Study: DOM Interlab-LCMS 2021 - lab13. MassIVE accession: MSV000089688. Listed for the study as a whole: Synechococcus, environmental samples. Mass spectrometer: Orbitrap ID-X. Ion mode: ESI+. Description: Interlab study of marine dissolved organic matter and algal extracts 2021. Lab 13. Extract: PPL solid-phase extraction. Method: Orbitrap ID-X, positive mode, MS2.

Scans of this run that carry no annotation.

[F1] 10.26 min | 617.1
(99.2, 4)
(115.2, 12)
(117.2, 100)
(118.2, 7)
(158.3, 4)
(173.5, 11)
(175.3, 68)
(176.3, 5)
(214.5, 7)
(233.4, 36)
(286.6, 4)
(291.5, 13)
(349.6, 9)
(407.7, 4)
(425.7, 4)
(600.0, 26)
(601.0, 15)
(617.1, 27)

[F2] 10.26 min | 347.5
(81.2, 12)
(109.2, 15)
(111.2, 11)
(113.2, 19)
(173.5, 13)
(238.4, 43)
(265.4, 14)
(266.4, 100)
(269.4, 14)
(287.4, 19)
(315.5, 17)
(329.5, 14)
(331.5, 16)
(347.5, 14)
(347.5, 30)
(347.5, 12)

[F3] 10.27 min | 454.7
(299.5, 32)
(327.5, 40)
(341.5, 29)
(345.5, 30)
(345.5, 48)
(359.5, 57)
(373.5, 27)
(377.5, 34)
(377.6, 41)
(387.6, 68)
(401.6, 28)
(405.6, 47)
(405.6, 100)
(419.6, 77)
(423.6, 27)
(437.6, 31)
(437.7, 70)
(454.7, 22)

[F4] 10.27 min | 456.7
(173.5, 47)
(289.4, 27)
(299.4, 32)
(317.5, 31)
(331.5, 41)
(349.5, 40)
(359.5, 38)
(363.5, 33)
(367.5, 25)
(377.5, 55)
(381.6, 26)
(391.6, 65)
(391.6, 33)
(409.6, 100)
(410.6, 26)
(423.6, 40)
(423.7, 21)
(441.7, 32)

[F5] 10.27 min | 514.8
(123.2, 33)
(387.6, 62)
(415.6, 35)
(419.6, 36)
(429.7, 35)
(433.6, 44)
(437.6, 41)
(447.6, 75)
(448.6, 38)
(461.7, 35)
(465.6, 69)
(465.7, 100)
(466.6, 36)
(466.7, 35)
(479.7, 100)
(480.7, 34)
(497.7, 43)
(497.7, 34)

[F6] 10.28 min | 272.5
(57.1, 8)
(58.1, 17)
(71.2, 5)
(85.2, 2)
(95.2, 1)
(104.2, 21)
(181.3, 1)
(272.5, 100)
(272.6, 1)

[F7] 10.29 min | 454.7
(285.4, 29)
(327.5, 40)
(341.5, 31)
(345.5, 28)
(345.5, 36)
(359.5, 31)
(359.5, 50)
(373.5, 41)
(377.5, 34)
(377.6, 27)
(387.6, 63)
(405.6, 60)
(405.6, 100)
(419.6, 27)
(419.6, 82)
(437.6, 41)
(437.7, 87)
(454.7, 20)

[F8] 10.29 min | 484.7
(173.5, 48)
(341.5, 34)
(345.5, 38)
(359.5, 47)
(377.5, 42)
(391.6, 35)
(401.6, 32)
(405.6, 46)
(405.6, 39)
(419.6, 54)
(419.6, 55)
(437.6, 100)
(437.7, 74)
(438.6, 39)
(451.6, 67)
(451.7, 40)
(469.7, 38)
(469.7, 36)

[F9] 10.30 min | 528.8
(145.2, 43)
(164.2, 66)
(214.5, 55)
(419.6, 37)
(429.6, 38)
(433.6, 36)
(443.6, 39)
(447.6, 49)
(447.6, 40)
(461.6, 59)
(461.7, 68)
(462.7, 36)
(479.7, 100)
(479.7, 76)
(480.7, 49)
(493.7, 65)
(511.7, 38)
(512.7, 36)

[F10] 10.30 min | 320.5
(85.1, 18)
(97.2, 14)
(107.2, 14)
(113.1, 11)
(125.2, 25)
(133.2, 35)
(151.3, 16)
(161.3, 29)
(179.3, 42)
(189.3, 22)
(203.3, 69)
(207.3, 63)
(211.3, 49)
(225.3, 46)
(239.4, 100)
(243.4, 77)
(271.4, 27)
(280.5, 27)

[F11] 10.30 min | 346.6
(111.2, 6)
(127.2, 5)
(181.3, 5)
(201.3, 5)
(209.4, 9)
(219.4, 10)
(229.3, 5)
(237.4, 47)
(238.4, 6)
(247.4, 11)
(265.4, 100)
(266.4, 14)
(279.4, 5)
(297.5, 7)
(346.5, 5)
(346.6, 14)

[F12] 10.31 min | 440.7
(271.4, 28)
(285.4, 31)
(299.4, 28)
(313.5, 34)
(331.5, 38)
(341.5, 26)
(345.5, 57)
(349.5, 31)
(359.5, 38)
(363.5, 34)
(373.5, 57)
(391.6, 100)
(391.6, 26)
(405.6, 66)
(405.6, 27)
(423.6, 81)
(423.7, 24)
(440.7, 17)

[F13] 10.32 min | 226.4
(55.1, 40)
(57.1, 22)
(69.1, 28)
(81.2, 44)
(82.2, 21)
(83.2, 36)
(84.2, 23)
(93.2, 21)
(95.2, 31)
(96.2, 22)
(97.2, 20)
(107.2, 25)
(120.1, 12)
(164.1, 7)
(164.3, 39)
(181.4, 100)
(199.4, 20)
(209.4, 45)

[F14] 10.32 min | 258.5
(55.1, 5)
(67.1, 4)
(69.1, 6)
(81.2, 10)
(83.2, 11)
(93.2, 5)
(95.2, 9)
(97.2, 8)
(107.2, 9)
(121.2, 7)
(163.3, 20)
(173.3, 8)
(180.4, 21)
(181.3, 10)
(198.4, 5)
(226.4, 100)

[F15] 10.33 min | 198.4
(55.1, 71)
(57.1, 39)
(69.1, 48)
(75.0, 8)
(81.2, 27)
(83.2, 93)
(95.2, 17)
(97.2, 16)
(97.2, 44)
(100.2, 19)
(107.2, 21)
(111.2, 17)
(114.2, 19)
(116.1, 29)
(121.2, 21)
(163.3, 66)
(181.3, 52)
(198.4, 100)

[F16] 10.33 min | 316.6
(70.1, 3)
(71.2, 8)
(85.2, 5)
(88.2, 8)
(90.1, 3)
(106.2, 24)
(241.3, 5)
(242.3, 19)
(243.3, 4)
(257.4, 3)
(257.4, 5)
(284.4, 8)
(285.4, 4)
(299.5, 5)
(316.6, 10)
(316.6, 100)

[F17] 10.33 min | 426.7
(173.5, 37)
(271.4, 40)
(299.4, 43)
(317.5, 40)
(317.5, 38)
(331.5, 45)
(345.5, 45)
(349.5, 67)
(359.5, 50)
(359.5, 66)
(377.5, 100)
(377.6, 73)
(391.6, 52)
(391.6, 51)
(409.6, 69)
(409.6, 56)

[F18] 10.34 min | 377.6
(119.2, 23)
(123.2, 22)
(127.2, 42)
(137.2, 47)
(155.2, 34)
(165.3, 30)
(173.3, 30)
(187.3, 100)
(201.3, 31)
(285.4, 25)
(299.5, 29)
(327.5, 27)
(345.5, 45)
(359.5, 21)
(361.5, 21)
(377.5, 33)
(377.6, 54)
(377.7, 21)

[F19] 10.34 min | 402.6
(173.5, 6)
(233.3, 6)
(261.4, 6)
(261.4, 25)
(275.4, 12)
(293.4, 6)
(303.5, 100)
(304.5, 17)
(321.5, 7)
(321.5, 12)
(325.5, 5)
(335.5, 36)
(336.5, 8)
(353.5, 10)
(353.5, 7)
(402.6, 5)
(402.7, 38)

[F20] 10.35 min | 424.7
(271.4, 34)
(285.4, 34)
(289.4, 36)
(299.4, 42)
(317.5, 59)
(331.5, 60)
(345.5, 40)
(349.5, 67)
(359.5, 40)
(359.5, 52)
(377.5, 100)
(377.6, 55)
(391.6, 54)
(391.6, 47)
(409.6, 75)
(409.6, 41)

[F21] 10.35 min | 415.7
(83.2, 25)
(99.1, 29)
(101.2, 25)
(143.2, 81)
(173.5, 25)
(199.3, 95)
(243.3, 100)
(297.4, 63)
(299.5, 53)
(315.5, 45)
(335.5, 34)
(343.5, 38)
(349.5, 24)
(367.5, 38)
(397.6, 38)
(415.6, 34)
(415.6, 43)
(415.7, 87)

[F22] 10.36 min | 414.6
(99.1, 24)
(143.2, 61)
(199.3, 100)
(243.3, 93)
(245.4, 38)
(273.4, 33)
(287.4, 41)
(297.4, 68)
(299.5, 46)
(305.4, 51)
(315.5, 49)
(319.5, 36)
(333.5, 54)
(337.5, 44)
(343.5, 38)
(347.5, 41)
(365.5, 89)
(397.6, 41)

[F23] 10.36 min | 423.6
(271.4, 33)
(285.4, 35)
(313.5, 33)
(329.5, 38)
(331.5, 37)
(345.5, 48)
(347.5, 32)
(357.5, 52)
(373.5, 39)
(375.5, 50)
(375.6, 70)
(389.6, 56)
(391.6, 46)
(407.6, 40)
(407.6, 68)
(423.6, 100)
(423.7, 37)

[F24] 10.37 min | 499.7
(81.2, 10)
(93.2, 11)
(95.2, 26)
(107.2, 14)
(121.2, 17)
(135.3, 11)
(149.2, 21)
(291.5, 18)
(323.6, 26)
(339.6, 12)
(401.6, 10)
(419.6, 10)
(433.6, 14)
(451.6, 24)
(465.7, 12)
(483.7, 10)
(499.7, 100)
(499.7, 22)

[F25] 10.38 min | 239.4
(55.1, 4)
(57.1, 25)
(57.1, 11)
(67.1, 13)
(81.1, 3)
(81.2, 17)
(95.2, 17)
(109.2, 15)
(119.2, 14)
(123.2, 12)
(125.2, 12)
(161.3, 13)
(163.3, 22)
(179.3, 21)
(197.3, 13)
(207.3, 33)
(211.4, 12)
(239.4, 100)

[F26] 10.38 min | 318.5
(115.2, 3)
(121.2, 8)
(149.2, 9)
(167.3, 13)
(177.3, 11)
(187.3, 10)
(195.3, 72)
(205.4, 10)
(209.3, 12)
(223.4, 9)
(237.3, 67)
(237.4, 13)
(251.4, 20)
(269.4, 100)
(269.4, 29)
(270.4, 10)
(283.5, 9)

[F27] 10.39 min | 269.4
(107.2, 18)
(109.2, 5)
(115.2, 3)
(121.2, 10)
(135.2, 9)
(139.2, 11)
(149.2, 16)
(167.3, 38)
(177.3, 12)
(181.3, 11)
(195.3, 100)
(205.3, 6)
(209.3, 16)
(228.5, 6)
(237.3, 46)
(251.4, 5)
(269.4, 13)

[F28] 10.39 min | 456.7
(257.4, 30)
(299.4, 26)
(317.5, 28)
(331.5, 40)
(341.5, 30)
(349.5, 33)
(359.5, 34)
(359.5, 33)
(363.5, 37)
(377.5, 39)
(391.6, 47)
(391.6, 50)
(409.6, 100)
(409.6, 25)
(410.6, 24)
(423.6, 36)
(423.7, 24)
(441.7, 28)

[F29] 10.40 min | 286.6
(57.1, 5)
(58.1, 17)
(71.2, 2)
(118.2, 23)
(149.2, 1)
(255.4, 2)
(286.6, 100)

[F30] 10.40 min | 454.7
(69.1, 28)
(115.2, 28)
(285.4, 27)
(299.5, 31)
(327.5, 42)
(331.5, 28)
(345.5, 54)
(359.5, 57)
(363.5, 27)
(373.5, 46)
(377.6, 35)
(387.6, 71)
(391.6, 25)
(405.6, 39)
(405.6, 100)
(419.6, 74)
(419.7, 25)
(437.7, 75)

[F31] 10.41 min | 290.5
(67.1, 5)
(83.1, 4)
(109.2, 9)
(111.2, 30)
(111.2, 6)
(115.2, 3)
(121.2, 6)
(135.3, 10)
(145.2, 6)
(153.3, 23)
(163.3, 29)
(173.3, 7)
(181.3, 46)
(191.3, 55)
(209.3, 19)
(227.4, 100)
(241.4, 50)

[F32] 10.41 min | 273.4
(67.1, 16)
(83.1, 17)
(109.2, 15)
(111.2, 75)
(111.2, 19)
(115.2, 8)
(121.2, 14)
(135.3, 24)
(145.2, 18)
(153.3, 51)
(163.3, 65)
(173.3, 14)
(181.3, 88)
(191.3, 85)
(209.3, 66)
(227.4, 100)
(241.4, 13)

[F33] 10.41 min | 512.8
(171.3, 35)
(257.4, 37)
(385.5, 24)
(403.6, 28)
(417.6, 27)
(431.6, 31)
(445.6, 39)
(445.7, 35)
(463.7, 76)
(463.7, 34)
(464.7, 22)
(477.7, 34)
(477.7, 51)
(480.8, 100)
(481.8, 28)
(495.7, 29)
(496.7, 26)
(512.8, 82)

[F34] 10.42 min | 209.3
(55.1, 9)
(67.1, 8)
(69.1, 1)
(81.2, 8)
(83.1, 17)
(93.2, 11)
(111.2, 25)
(111.2, 9)
(135.3, 8)
(145.2, 6)
(149.2, 6)
(153.3, 6)
(163.3, 13)
(181.3, 7)
(191.3, 17)
(194.3, 11)
(209.3, 18)
(209.4, 100)

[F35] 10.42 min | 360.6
(81.2, 14)
(93.2, 13)
(111.2, 14)
(115.2, 14)
(153.2, 13)
(173.3, 31)
(187.3, 14)
(197.3, 14)
(215.4, 65)
(233.4, 100)
(234.4, 14)
(243.4, 26)
(247.4, 31)
(261.4, 36)
(279.4, 34)
(293.5, 32)
(311.5, 25)

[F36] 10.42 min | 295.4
(69.1, 3)
(121.2, 5)
(123.2, 5)
(133.2, 5)
(137.2, 10)
(147.3, 6)
(161.3, 7)
(175.3, 5)
(203.3, 5)
(217.4, 9)
(235.4, 6)
(235.4, 19)
(245.4, 6)
(245.4, 8)
(263.4, 37)
(295.4, 100)
(295.5, 6)

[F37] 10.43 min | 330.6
(87.1, 24)
(137.2, 13)
(137.2, 12)
(161.3, 7)
(217.4, 11)
(227.4, 8)
(235.4, 29)
(245.4, 22)
(263.4, 100)
(264.4, 11)
(270.5, 24)
(281.5, 92)
(282.5, 12)
(295.5, 7)
(313.5, 8)
(330.6, 53)

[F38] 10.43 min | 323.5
(59.1, 61)
(81.2, 13)
(119.2, 28)
(133.2, 15)
(161.3, 18)
(173.3, 11)
(173.3, 11)
(245.4, 12)
(245.4, 15)
(273.5, 100)
(274.5, 12)
(291.4, 15)
(291.5, 25)
(305.5, 9)
(307.6, 10)
(323.5, 23)

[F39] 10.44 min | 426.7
(299.5, 40)
(317.5, 19)
(317.5, 40)
(327.5, 19)
(345.5, 42)
(349.5, 19)
(349.5, 46)
(359.5, 16)
(359.5, 34)
(377.5, 38)
(377.6, 100)
(378.6, 17)
(391.6, 17)
(391.6, 21)
(409.6, 24)
(409.6, 28)

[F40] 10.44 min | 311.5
(95.1, 21)
(109.2, 17)
(121.2, 17)
(123.2, 20)
(135.2, 10)
(159.3, 18)
(163.3, 25)
(173.3, 17)
(201.3, 39)
(205.3, 22)
(219.4, 28)
(233.4, 21)
(237.4, 28)
(247.4, 89)
(251.4, 22)
(270.5, 20)
(279.4, 100)

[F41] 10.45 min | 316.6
(70.1, 4)
(71.2, 6)
(85.2, 4)
(88.2, 10)
(106.2, 27)
(167.2, 1)
(207.3, 2)
(316.6, 100)

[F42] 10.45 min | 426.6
(299.5, 47)
(317.5, 37)
(317.5, 38)
(331.5, 33)
(345.5, 23)
(345.5, 52)
(349.5, 36)
(349.5, 43)
(359.5, 23)
(359.5, 45)
(377.5, 67)
(377.6, 100)
(391.6, 32)
(391.6, 26)
(409.6, 38)
(409.6, 36)

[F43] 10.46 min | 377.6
(101.2, 35)
(119.2, 64)
(129.2, 62)
(137.2, 61)
(151.2, 80)
(165.3, 100)
(183.3, 37)
(197.3, 84)
(215.3, 40)
(229.4, 59)
(285.4, 34)
(299.5, 47)
(327.5, 31)
(345.5, 43)
(359.5, 27)
(377.6, 59)
(377.7, 44)

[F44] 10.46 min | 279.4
(95.1, 11)
(95.2, 8)
(107.2, 10)
(109.2, 7)
(111.2, 10)
(121.2, 8)
(131.2, 6)
(135.2, 17)
(137.2, 8)
(159.3, 9)
(201.3, 13)
(205.3, 14)
(219.3, 24)
(219.4, 14)
(237.4, 8)
(247.4, 100)
(279.4, 50)
(279.4, 22)

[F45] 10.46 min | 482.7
(173.5, 46)
(355.5, 36)
(373.5, 48)
(387.6, 53)
(387.6, 37)
(401.6, 40)
(401.6, 33)
(405.6, 45)
(415.6, 49)
(415.6, 67)
(419.6, 29)
(433.6, 100)
(433.7, 60)
(447.6, 68)
(447.7, 74)
(465.7, 74)
(465.7, 52)
(482.7, 37)

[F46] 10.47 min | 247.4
(67.1, 14)
(91.1, 12)
(95.1, 12)
(111.2, 17)
(135.2, 41)
(145.2, 14)
(146.9, 6)
(159.3, 27)
(173.3, 17)
(187.3, 15)
(187.3, 29)
(187.3, 15)
(201.3, 16)
(205.3, 21)
(219.4, 21)
(229.3, 14)
(247.4, 100)
(247.4, 29)

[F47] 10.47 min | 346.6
(95.1, 6)
(111.2, 4)
(159.3, 3)
(163.3, 7)
(205.3, 19)
(219.4, 7)
(223.4, 8)
(237.4, 36)
(238.4, 5)
(247.4, 89)
(248.4, 12)
(265.4, 16)
(279.4, 100)
(280.4, 16)
(297.5, 9)
(311.5, 11)

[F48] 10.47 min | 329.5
(95.1, 12)
(111.2, 9)
(163.3, 10)
(205.3, 23)
(219.4, 14)
(237.4, 40)
(245.4, 9)
(247.4, 100)
(263.4, 27)
(265.4, 16)
(268.5, 99)
(279.4, 65)
(281.5, 25)
(329.5, 9)
(329.6, 15)
(329.6, 16)

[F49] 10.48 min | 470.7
(123.2, 43)
(165.3, 41)
(167.2, 40)
(179.3, 39)
(243.4, 39)
(345.5, 51)
(363.5, 46)
(373.5, 44)
(377.6, 48)
(391.5, 43)
(391.6, 50)
(405.6, 82)
(405.6, 40)
(423.6, 63)
(423.6, 100)
(424.6, 48)
(437.7, 51)

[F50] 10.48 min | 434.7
(81.2, 7)
(95.2, 8)
(97.2, 6)
(102.2, 6)
(109.2, 6)
(133.2, 6)
(134.2, 25)
(136.2, 9)
(153.2, 8)
(217.4, 12)
(235.4, 14)
(267.5, 6)
(284.5, 7)
(299.6, 17)
(402.7, 100)
(403.7, 18)
(417.6, 6)
(434.7, 13)

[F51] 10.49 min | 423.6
(173.5, 43)
(297.4, 34)
(313.5, 43)
(315.5, 38)
(331.5, 38)
(343.5, 34)
(345.5, 49)
(347.5, 40)
(357.5, 42)
(375.5, 49)
(375.6, 80)
(389.6, 56)
(391.6, 66)
(407.6, 48)
(407.6, 69)
(423.6, 100)
(423.7, 25)

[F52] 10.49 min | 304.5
(81.2, 21)
(95.2, 12)
(99.2, 7)
(125.2, 16)
(135.3, 17)
(149.3, 11)
(159.3, 41)
(177.3, 97)
(179.3, 9)
(205.3, 15)
(209.4, 100)
(210.4, 6)
(223.4, 11)
(237.4, 9)
(255.4, 28)
(287.5, 7)

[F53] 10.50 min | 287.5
(67.1, 11)
(81.2, 31)
(93.2, 12)
(95.2, 17)
(99.2, 8)
(125.2, 22)
(133.2, 11)
(135.3, 27)
(149.3, 14)
(159.3, 46)
(177.3, 100)
(205.3, 14)
(209.4, 55)
(211.4, 10)
(239.4, 26)
(287.4, 9)

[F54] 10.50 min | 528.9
(73.1, 54)
(87.1, 5)
(117.2, 3)
(145.2, 100)
(146.2, 9)
(203.3, 4)
(401.6, 3)
(433.7, 3)
(461.6, 4)
(461.7, 7)
(479.7, 8)
(479.7, 6)
(493.7, 5)
(511.8, 4)
(511.9, 6)
(512.9, 3)
(528.9, 8)

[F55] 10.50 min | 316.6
(70.1, 3)
(71.2, 6)
(74.1, 2)
(85.2, 3)
(88.2, 14)
(106.2, 20)
(134.2, 1)
(256.5, 5)
(316.6, 17)
(316.6, 100)
(316.7, 1)

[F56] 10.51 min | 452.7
(173.5, 36)
(297.4, 36)
(325.5, 37)
(343.5, 59)
(357.5, 45)
(357.6, 29)
(361.5, 29)
(371.5, 30)
(375.6, 51)
(385.5, 42)
(385.6, 36)
(403.6, 100)
(403.6, 49)
(417.6, 60)
(417.6, 59)
(435.6, 80)
(435.7, 54)
(452.7, 33)

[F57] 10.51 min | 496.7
(369.5, 44)
(387.6, 43)
(401.6, 35)
(405.6, 33)
(415.6, 39)
(415.6, 30)
(419.6, 33)
(429.6, 61)
(429.7, 37)
(447.6, 31)
(447.6, 100)
(447.7, 38)
(448.6, 34)
(461.7, 48)
(461.7, 56)
(479.7, 80)
(479.7, 41)
(480.7, 34)

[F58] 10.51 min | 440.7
(173.5, 31)
(285.4, 28)
(303.5, 28)
(313.5, 32)
(331.5, 43)
(341.5, 27)
(345.5, 57)
(349.5, 26)
(359.5, 31)
(363.5, 39)
(373.5, 57)
(377.6, 26)
(391.6, 100)
(405.6, 62)
(405.6, 28)
(423.6, 80)
(423.7, 32)
(440.7, 14)

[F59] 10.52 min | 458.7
(81.2, 37)
(93.2, 33)
(95.2, 43)
(107.2, 38)
(121.2, 48)
(133.2, 33)
(291.5, 54)
(331.5, 47)
(349.5, 41)
(377.5, 44)
(391.6, 46)
(391.6, 32)
(409.6, 88)
(409.6, 37)
(423.7, 34)
(426.7, 100)
(458.7, 40)
(458.8, 50)

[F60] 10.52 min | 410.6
(125.2, 29)
(163.3, 35)
(181.3, 100)
(285.4, 21)
(301.4, 21)
(317.5, 21)
(319.5, 22)
(331.5, 22)
(335.5, 21)
(345.5, 33)
(347.5, 21)
(361.6, 25)
(363.5, 27)
(363.5, 48)
(377.6, 30)
(395.6, 44)
